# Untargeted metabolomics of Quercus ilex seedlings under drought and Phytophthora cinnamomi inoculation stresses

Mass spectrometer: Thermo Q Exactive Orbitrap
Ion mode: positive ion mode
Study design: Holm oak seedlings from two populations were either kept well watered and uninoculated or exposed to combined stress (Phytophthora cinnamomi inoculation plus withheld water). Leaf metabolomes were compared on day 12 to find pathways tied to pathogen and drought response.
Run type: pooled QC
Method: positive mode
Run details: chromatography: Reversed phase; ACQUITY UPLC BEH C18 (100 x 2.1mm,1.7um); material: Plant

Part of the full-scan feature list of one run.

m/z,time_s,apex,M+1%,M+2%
227.1249,311,5.2e6,-,-
307.1284,311,3.9e6,-,-
531.1465,311,3.4e6,-,-
529.1883,311,2.6e6,26,-
153.0179,311,1.7e6,-,-
136.9894,311,1.7e6,-,-
607.2353,311,1.6e6,-,-
457.1098,311,1.6e6,-,-
242.1747,312,7.0e6,-,-
417.1725,312,5.5e6,-,-
412.2173,312,1.7e6,-,-
447.1467,312,1.4e6,-,-
445.1097,312,1.1e6,-,-
389.2164,313,8.3e6,20,-
411.1983,313,7.3e6,20,-
433.1674,313,5.9e6,19,-
423.1256,313,2.8e6,-,-
191.1427,313,2.6e6,-,-
237.1105,313,1.4e6,-,-
570.2538,314,5.8e6,29,-
251.1273,314,3.4e6,15,-
202.1435,314,2.6e6,-,-
541.1884,314,2.3e6,-,-
623.2302,314,1.7e6,33,-
507.1582,314,1.4e6,-,-
224.1253,314,1.3e6,-,-
438.2568,314,9.1e5,-,-
371.1671,315,8.8e6,17,-
169.1220,315,7.4e6,-,-
487.2143,315,6.8e6,24,-
477.1935,315,6.6e6,23,-
483.1467,315,5.1e6,23,-
639.0947,315,3.8e6,31,8
185.1170,315,2.9e6,-,-
211.0963,315,2.2e6,-,-
348.2012,315,2.1e6,-,-
445.2651,315,1.4e6,-,-
223.1327,315,1.2e6,-,-
465.2324,315,1.1e6,-,-
531.2041,315,9.5e5,-,-
